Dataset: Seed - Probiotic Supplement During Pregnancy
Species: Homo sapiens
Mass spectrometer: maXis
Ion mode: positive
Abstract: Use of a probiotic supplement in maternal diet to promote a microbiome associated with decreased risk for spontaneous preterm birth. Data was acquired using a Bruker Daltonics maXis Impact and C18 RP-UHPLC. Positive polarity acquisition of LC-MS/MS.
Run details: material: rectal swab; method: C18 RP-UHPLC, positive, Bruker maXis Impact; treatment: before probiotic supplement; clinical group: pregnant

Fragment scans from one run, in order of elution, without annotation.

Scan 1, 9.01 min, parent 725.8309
725.8320	1000
723.5092	31
723.4471	18
496.8400	22
346.7888	18

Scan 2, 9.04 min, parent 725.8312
725.8306	1000
723.5115	18
723.3910	25
685.4392	13
613.4072	13
401.2434	13
185.1186	13

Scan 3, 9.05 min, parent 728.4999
728.4975	1000
726.8351	70
726.5001	181
726.1652	459
725.9520	11
725.8302	566
725.4954	500
725.1557	17
724.9755	28
337.1091	9

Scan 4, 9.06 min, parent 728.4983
728.4983	1000
726.8350	59
726.4968	144
726.4098	9
726.1636	402
725.9873	9
725.8300	455
725.4954	370
725.1570	11
724.9730	14

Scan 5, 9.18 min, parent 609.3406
609.3389	1000
607.4562	46
607.3275	300
284.8151	33
80.9490	31

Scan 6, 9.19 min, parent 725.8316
725.8312	1000
723.5211	12
723.3851	21
720.5403	7
706.8244	6
503.3558	8
438.2816	7
429.2747	8
409.2712	7

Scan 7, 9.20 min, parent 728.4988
728.4919	90
726.9836	11
726.8351	124
726.4982	347
726.1656	823
725.8296	1000
725.6783	12
725.4968	803
725.1564	27

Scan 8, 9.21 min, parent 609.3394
609.3426	1000
607.4321	53
607.3277	276
184.8865	57
80.9505	54

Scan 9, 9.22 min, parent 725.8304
725.8309	1000
723.3937	88
668.3629	7
667.3272	16
621.4253	6
611.2706	16
555.2090	7
521.2759	5
337.1104	7
175.1358	5

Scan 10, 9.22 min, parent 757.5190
757.5183	1000
755.5687	20
365.1323	26

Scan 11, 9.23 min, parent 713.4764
713.4731	1000
563.3742	88
505.3354	117
467.3115	99
447.2937	141
389.2556	112
233.1751	92
166.1302	97
117.0911	197
108.0867	190

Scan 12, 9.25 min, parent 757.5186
757.5183	1000
755.5349	9
533.3821	13
184.8863	8

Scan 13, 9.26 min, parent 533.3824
533.3818	1000
531.3756	80
453.7852	73
336.8105	42
318.7914	47
206.8946	38

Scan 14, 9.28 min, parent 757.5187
757.5189	1000
755.5366	6
117.0940	6

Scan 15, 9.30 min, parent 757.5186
757.5195	1000
757.3994	11
757.2900	6
757.0129	76
756.5110	107

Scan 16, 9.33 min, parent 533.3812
533.3826	1000
531.3765	111
408.7870	32
363.7948	38
361.8042	31
318.7894	77
90.9787	49
80.9489	61

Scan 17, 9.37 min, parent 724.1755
722.5234	905
721.5084	1000
720.9871	968
467.3099	427
438.2850	586
390.2576	545
389.2623	396
380.2460	504
101.0604	391
80.9502	418

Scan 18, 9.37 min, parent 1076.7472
1076.7511	1000

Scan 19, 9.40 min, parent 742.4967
742.4968	1000
740.5610	50
739.5609	66
726.1651	55
725.8350	89
725.4948	96
719.4935	96
561.3522	44
337.1056	47
99.0812	40

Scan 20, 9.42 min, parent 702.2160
429.0909	282
371.1032	226
359.0305	415
356.0698	347
355.0714	1000
341.0221	220
299.0624	417
285.0085	231
281.0515	228
223.0649	425

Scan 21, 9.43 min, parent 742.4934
742.4949	1000
739.5651	68
726.1653	105
725.8318	132
725.4932	48
203.0970	40
115.0761	46

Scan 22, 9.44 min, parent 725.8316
725.8309	1000
505.3425	6
467.3109	5
438.2882	9
389.2524	6

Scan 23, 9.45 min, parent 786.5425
786.5405	1000
784.5387	9
783.5862	12
726.4846	9
726.1530	9
725.8203	9
725.4911	10
415.2161	9
365.1359	8
284.8142	11

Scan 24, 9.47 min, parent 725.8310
725.8309	1000
679.4664	6
467.3111	6
438.2845	5

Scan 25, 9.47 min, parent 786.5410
786.5385	1000
783.6014	9
725.4989	8
233.1739	5

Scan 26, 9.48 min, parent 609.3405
609.3396	1000
607.4475	23
607.3256	251
423.3609	46
285.0150	22
283.2638	25

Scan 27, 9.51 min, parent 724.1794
685.4300	689
632.4406	683
563.3790	702
525.3579	609
496.3313	689
467.3055	1000
409.7681	988
389.2423	882
337.1037	813
157.1050	913

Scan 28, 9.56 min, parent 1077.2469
1077.2507	1000
1076.8635	32
1076.7517	780

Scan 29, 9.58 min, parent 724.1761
554.3680	539
525.3516	655
496.3339	748
467.8131	548
467.3113	626
447.2869	1000
438.2892	650
409.7684	563
175.1371	583
81.0314	665

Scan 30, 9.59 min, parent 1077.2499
1077.2490	1000
1076.7495	838

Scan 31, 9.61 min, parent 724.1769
621.4318	544
467.8083	460
438.2867	525
409.2703	861
389.2538	723
313.1964	648
290.1530	450
175.1333	1000
117.0937	713
87.0465	549

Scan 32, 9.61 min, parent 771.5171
771.5157	1000
769.8574	48
769.5245	49
769.1830	111
768.8530	125
726.1530	58
725.8371	40
561.3611	33
389.2451	33
342.7708	46

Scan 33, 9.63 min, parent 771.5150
771.5175	1000
769.8543	55
769.5158	178
769.1833	117
768.8525	120
749.0100	63
725.8384	48
725.4977	68
365.1338	47
99.0771	42

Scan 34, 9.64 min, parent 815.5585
815.5611	1000
726.1738	29
725.4984	26

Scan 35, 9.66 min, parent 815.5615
815.5602	1000
215.1440	9

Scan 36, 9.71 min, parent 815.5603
815.9111	8
815.5610	1000
815.3749	6
815.0527	105
814.8724	5
814.5530	91

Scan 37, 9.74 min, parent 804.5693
737.5001	533
679.4569	421
621.4210	613
563.3775	846
505.3347	993
447.2957	1000
389.2507	882
175.1331	725
157.1048	530
117.0922	690

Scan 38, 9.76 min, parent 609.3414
609.3392	1000
607.3231	248
117.9603	19

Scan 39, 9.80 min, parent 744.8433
744.8423	1000
742.6007	45
726.4985	45
726.1590	116
725.8231	178
725.4952	184
413.2722	32
291.1508	33
175.1321	36
115.9653	66

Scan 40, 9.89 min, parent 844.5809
844.5818	1000
842.5627	8
718.0583	9
337.1098	7

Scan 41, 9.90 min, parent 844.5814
844.5815	1000
843.0533	6
784.1737	6
783.1820	21
563.3817	6
190.9016	8

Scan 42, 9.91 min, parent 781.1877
781.1874	1000
725.8286	30
725.5003	27
431.0871	31
373.0982	29
357.0723	63
356.0702	34
355.0710	49
299.0644	33
223.0658	22

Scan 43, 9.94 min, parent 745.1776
745.1771	1000
725.4999	46
416.0352	24
360.0315	23
359.0310	21
301.0605	27
299.0630	26
281.0552	26
167.0574	20
117.0934	21

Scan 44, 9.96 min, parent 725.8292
725.8295	1000
685.4261	13
447.2993	13
389.2507	14
233.1774	19
175.1373	34
117.0919	56
115.0780	27
108.0877	15
87.0458	22

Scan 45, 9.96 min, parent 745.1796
745.1780	1000
743.5527	18
726.1641	21
725.8230	29
725.5084	22
679.4662	10
409.2722	16
389.2446	11
299.0626	25
80.9488	10

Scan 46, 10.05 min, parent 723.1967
721.5068	244
720.8206	226
720.4915	196
233.1737	311
175.1369	703
157.1242	703
117.0901	1000
115.9655	233
115.0762	286
81.0341	184

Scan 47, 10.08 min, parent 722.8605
438.7925	171
233.1746	288
190.9025	191
175.1317	415
157.1212	207
137.1078	202
117.0925	1000
115.0761	322
108.0869	215
99.0811	310

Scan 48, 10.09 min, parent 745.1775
745.1765	1000
743.5605	13
743.5070	9
737.5029	6
524.3388	6
438.2893	6
190.8996	5
175.1326	11
133.0883	5
117.0939	7

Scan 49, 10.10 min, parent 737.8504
525.8515	344
525.3528	618
496.3300	830
467.8092	391
467.3085	1000
447.2931	388
438.7878	380
438.2877	703
409.2702	521
380.2486	549

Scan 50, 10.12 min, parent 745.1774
745.1775	1000
743.5567	8
737.5070	7
621.4166	9
583.8992	6
496.8274	6
496.3348	5
438.2817	8
389.2492	7
117.0906	13

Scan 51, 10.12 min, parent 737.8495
525.8536	480
525.3528	470
496.3304	607
467.3114	940
447.2952	616
438.7887	441
438.2890	1000
409.2680	784
389.2520	523
380.2481	572

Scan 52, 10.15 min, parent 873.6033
873.6029	1000
872.0909	8
871.6118	6
744.8434	9
190.9047	11
117.0898	6

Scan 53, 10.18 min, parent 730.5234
563.3773	421
505.3330	367
447.2947	429
233.1779	372
175.1338	729
166.1278	342
157.1227	422
137.1082	415
117.0924	1000
108.0874	879

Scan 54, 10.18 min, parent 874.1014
874.1029	1000
872.5953	106
872.1158	8
871.6142	7
737.4982	7
117.9617	6
117.0949	6

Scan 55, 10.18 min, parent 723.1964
685.4417	103
233.1759	428
175.1336	570
157.1216	438
117.0925	1000
115.0758	365
108.0873	257
99.0815	341
87.0451	296
79.0672	144

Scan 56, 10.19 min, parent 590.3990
590.4006	1000
389.2429	20
365.1444	31
308.1014	29
249.0664	17
233.1118	18
181.0205	21

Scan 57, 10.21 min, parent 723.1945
233.1735	184
175.1342	842
159.1409	98
157.1236	434
118.0955	98
117.0921	1000
115.0768	301
108.0872	319
99.0817	310
87.0458	191

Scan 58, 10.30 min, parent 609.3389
609.3406	1000
607.4055	35
607.3278	190
266.9993	45

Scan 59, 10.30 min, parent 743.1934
737.5037	670
679.4568	614
505.3370	727
496.3336	1000
467.3062	890
438.2835	617
409.2590	849
232.1135	913
175.1333	1000
117.0922	659

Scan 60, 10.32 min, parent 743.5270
737.5060	874
496.3289	1000
467.3095	818
438.2869	833
409.2680	829
261.1363	625
175.1335	699
117.9613	666
117.0907	707
115.0771	717

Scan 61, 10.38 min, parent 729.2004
505.3349	510
233.1754	529
175.1336	882
166.1291	529
157.1230	482
137.1075	764
117.0922	1000
115.0765	555
108.0870	640
87.0460	496

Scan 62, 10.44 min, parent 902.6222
902.6208	1000
853.5842	9
745.1696	12
744.8439	12
563.3760	13
117.0916	10
69.0472	14

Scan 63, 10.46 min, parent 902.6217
902.6219	1000
745.1648	18
744.8404	9
621.4191	10
563.3759	20
389.2505	12
117.0941	9

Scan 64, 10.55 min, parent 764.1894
764.1871	1000
745.5068	123
745.1820	135
744.8414	135
576.9551	46
398.7178	43
117.9611	88
117.0912	48
115.9678	99
115.0756	44

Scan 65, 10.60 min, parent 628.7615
628.7584	1000
626.0568	25
625.3358	29
355.0713	31
223.0660	81
155.0835	34
117.9637	47
115.9649	62

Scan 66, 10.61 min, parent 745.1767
745.1771	1000
505.3384	10
467.3042	13
438.2865	10
233.1765	10
186.1247	11
175.1330	20
174.0739	10
157.1241	26
117.0921	31

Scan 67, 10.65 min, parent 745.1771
745.1771	1000
737.5040	14
679.4728	17
409.2774	11
233.1751	18
175.1346	27
174.0737	11
117.0921	53
115.9660	13
108.0862	20

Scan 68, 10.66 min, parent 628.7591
628.7592	1000
626.0483	16
563.3822	20
389.2570	17
309.1004	15
247.0477	16
223.0634	16
174.0724	18
155.0794	19
115.9650	15

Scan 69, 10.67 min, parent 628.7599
628.7598	1000
621.4172	23
505.3362	25
447.2937	18
355.0667	17
250.8652	14
191.0211	17
117.0931	17
115.9665	26
115.0765	19

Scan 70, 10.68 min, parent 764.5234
764.5251	1000
745.8529	16
745.5066	19
745.1773	32
622.4225	14
423.1902	15
233.1763	19
203.0932	14
117.9587	40
99.0816	16

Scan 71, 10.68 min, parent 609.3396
609.3405	1000
607.3240	225
355.0734	18
175.1338	16
157.1252	20
117.9596	22
117.0927	42
115.9654	24
99.0803	14
87.0437	18

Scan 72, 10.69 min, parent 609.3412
609.3409	1000
607.3258	259
355.0709	18
299.0624	12
233.1774	22
175.1352	24
117.9610	29
117.0928	54
115.9657	40
99.0816	20

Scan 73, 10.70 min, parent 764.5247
764.5247	1000
745.8550	15
525.3510	15
467.3066	26
438.2866	18
175.1343	17
174.0741	16
117.9606	22
115.9654	23
115.0794	14

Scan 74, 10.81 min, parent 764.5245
764.5244	1000
737.4999	13
679.4668	11
496.3285	15
467.3070	13
447.2904	12
438.2878	15
409.7690	11
233.1758	12
186.1256	11

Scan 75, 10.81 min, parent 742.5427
299.0660	248
281.0532	261
233.1775	291
175.1353	1000
157.1226	277
117.9608	351
117.0922	924
115.9649	240
115.0770	460
99.0795	265

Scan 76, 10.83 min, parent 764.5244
764.5250	1000
737.5031	14
679.4687	14
554.8748	11
505.3321	12
467.3049	12
447.2964	10
438.2845	12
409.2641	13
117.9613	10

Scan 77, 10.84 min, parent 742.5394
337.1087	198
291.2202	250
233.1760	344
175.1322	702
157.1218	229
117.9613	394
117.0922	1000
115.0749	536
99.0827	333
87.0433	292

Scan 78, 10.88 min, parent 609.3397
609.3382	1000
607.3232	264
527.9438	12
355.0690	13
117.9620	37
115.9644	17

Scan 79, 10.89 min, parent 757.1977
554.3749	546
525.8518	441
525.3495	820
496.8333	484
496.3300	908
467.8119	460
467.3081	787
438.2884	1000
409.2655	911
380.2458	706

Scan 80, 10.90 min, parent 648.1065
648.1069	1000
505.3330	20
447.3015	17
438.2825	19
409.2737	23
337.1080	53
290.1577	16
232.1172	17
117.9607	35
115.9659	39

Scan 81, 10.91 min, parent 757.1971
554.3759	519
525.3519	790
496.3300	663
467.3095	774
447.2924	591
438.2864	950
409.7706	605
409.2672	1000
380.2458	549
117.0922	621

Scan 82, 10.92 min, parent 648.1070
648.1052	1000
621.4086	19
563.3713	12
338.1094	15
337.1071	50
177.1293	11
175.1332	21
174.0729	14
117.9614	26
115.9645	28

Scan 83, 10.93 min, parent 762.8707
737.5015	783
679.4596	650
525.3566	713
496.8342	660
496.3303	841
467.3095	763
447.2921	650
438.2902	1000
409.2639	783
380.2432	985

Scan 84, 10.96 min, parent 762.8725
679.4651	553
621.4122	608
525.3497	852
496.3319	1000
467.3110	553
447.2964	612
438.2872	585
409.2701	789
380.2470	549
117.0915	599

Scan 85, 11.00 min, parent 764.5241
764.5248	1000
737.5034	12
621.4160	8
525.3497	9
496.8287	7
496.3338	11
467.3090	10
438.2866	13
117.0921	8
115.9652	8

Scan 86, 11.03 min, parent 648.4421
648.4401	1000
621.4221	13
447.2929	18
423.1886	8
389.2516	9
338.1098	9
337.1044	41
203.0918	7
117.9629	14
115.9634	8

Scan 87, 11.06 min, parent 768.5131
766.1984	38
765.8625	106
765.5288	323
765.1931	699
764.8602	1000
764.5209	132
764.1893	19
737.4999	15
679.4668	14
175.1335	11

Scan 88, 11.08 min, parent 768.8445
766.1979	85
765.8608	192
765.5274	518
765.1933	1000
764.8593	200
764.5228	61
737.5044	25
621.4193	30
505.3346	23
365.1501	32

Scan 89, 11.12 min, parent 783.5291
783.5386	1000
781.1790	110
765.5281	141
765.1927	292
764.8570	402
764.5209	748
764.1865	403
554.8710	54
117.9606	160
115.9627	95

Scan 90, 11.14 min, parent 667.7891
667.7881	1000
665.5443	18
609.3379	17
133.9739	19
119.9560	29
117.9580	38
115.9663	71
115.0747	18

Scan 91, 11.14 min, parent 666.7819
666.7808	1000
664.4742	44
664.3520	45
365.1392	44
337.1071	49
294.9543	49
117.9601	146
117.0969	45
115.9657	182

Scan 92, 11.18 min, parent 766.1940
766.1950	17
764.5246	1000
764.1893	748

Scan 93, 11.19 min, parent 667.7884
667.7874	1000
610.3255	7
496.3243	8
467.3168	10
447.2914	8
389.2511	14
313.2036	7
158.9828	7
119.9551	7
115.9642	8

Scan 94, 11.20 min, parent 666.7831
666.7819	1000
119.9620	80
117.9621	87
115.9650	231

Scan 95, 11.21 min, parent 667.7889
667.7882	1000
447.2953	5
438.2905	5
115.9662	8

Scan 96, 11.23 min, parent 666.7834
666.7795	1000
664.4612	124
563.3705	139
505.3327	120
467.3028	117
409.7600	139
389.2582	123
380.2342	112
117.9628	210
87.0467	118

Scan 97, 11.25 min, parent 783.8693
783.8702	1000
782.1872	49
781.1863	37
765.8652	19
765.1921	65
764.8576	161
764.5211	183
764.1874	298
559.5212	35
337.1103	21

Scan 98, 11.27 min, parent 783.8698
783.8714	1000
782.1880	33
781.1847	34
765.5225	35
765.1903	78
764.8640	107
764.5233	203
764.1925	124
667.4591	24
337.0993	20

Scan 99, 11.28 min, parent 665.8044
663.4663	1000
662.5308	394
662.4468	367
564.3847	583
447.3046	489
389.2518	901
380.7493	390
380.2474	689
186.1216	443
117.9600	481

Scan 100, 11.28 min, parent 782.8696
782.8613	1000
781.1882	158
765.5305	74
765.1863	171
764.8535	261
764.5257	664
764.1950	305
667.7846	157
667.4471	51
115.9625	49

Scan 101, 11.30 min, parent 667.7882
668.1226	662
667.9847	8
667.7886	1000
667.5438	9
667.4537	907
667.3237	6
667.1130	10

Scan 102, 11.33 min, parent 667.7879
667.7885	1000
608.3837	6
552.3314	8
496.2700	11
495.2646	5

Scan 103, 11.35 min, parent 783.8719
783.8713	1000
781.1906	12
765.5319	14
765.1885	26
764.8661	49
764.5217	101
764.1890	91
668.1222	8
667.4500	18
409.2662	10

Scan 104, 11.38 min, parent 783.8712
783.8710	1000
782.1794	11
781.2013	9
765.5186	12
765.2012	16
764.8575	58
764.5280	71
764.1924	74
667.4623	12
117.9610	8

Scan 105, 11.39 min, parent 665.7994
663.4725	976
652.0869	647
621.4169	795
495.2666	639
467.3047	631
438.2908	721
337.1121	820
133.9757	639
129.9900	1000

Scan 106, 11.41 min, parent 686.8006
686.7997	1000
668.4665	29
668.1205	185
667.7888	219
667.4553	233
218.9135	33
216.9240	29
117.9589	49
115.9600	28

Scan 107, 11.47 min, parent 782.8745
782.8640	1000
781.1874	359
764.8593	452
764.5270	520
764.1911	373
554.3705	261
526.3565	106
525.3536	102
466.3022	104
226.9542	178

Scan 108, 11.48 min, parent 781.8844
764.8522	613
764.5195	839
764.1778	1000
740.1243	583
700.4940	625
667.4557	637
525.3492	732
496.3343	714
438.7882	702
380.2488	661

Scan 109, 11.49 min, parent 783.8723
783.8716	1000
782.1857	6
781.1840	8
764.8548	14
764.5275	21
764.1880	20
496.3263	6
389.2525	5

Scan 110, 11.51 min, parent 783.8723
783.8709	1000
781.1820	7
764.8644	10
764.5211	10
764.1786	6
525.8549	5

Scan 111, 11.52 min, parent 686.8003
686.8002	1000
667.7816	16
330.8405	9
216.9297	8

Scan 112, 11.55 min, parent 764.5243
764.5244	1000
738.5020	12
467.3131	11
438.7767	10
226.9488	16
216.9243	14
129.9880	14
117.9636	10

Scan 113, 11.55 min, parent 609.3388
609.3382	1000
607.3235	258
607.1535	19
568.9821	30
158.9659	33
135.0005	23
132.9869	20
129.9904	23

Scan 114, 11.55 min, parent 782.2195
764.5233	838
764.1919	1000
496.3279	571
467.3088	436
447.2949	455
351.2265	605
226.9511	530
216.9227	440
175.1350	447
158.9641	526

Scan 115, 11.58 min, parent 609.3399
609.3381	1000
607.3209	256
226.9478	37
158.9662	41

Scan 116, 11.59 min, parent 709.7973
708.1682	161
707.1742	179
706.4756	83
688.1290	168
687.8041	292
687.4648	698
687.1349	1000
686.8029	790
365.1396	73
226.9495	153

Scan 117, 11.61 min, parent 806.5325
803.5502	65
803.2112	43
802.8929	88
785.2140	81
784.8743	161
784.5380	296
784.2079	613
783.8719	1000
783.5347	655
226.9503	67

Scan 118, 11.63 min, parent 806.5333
803.5642	68
803.2202	88
802.8792	100
784.8753	154
784.5384	439
784.2034	718
783.8713	980
783.5356	1000
686.8065	106
226.9558	71
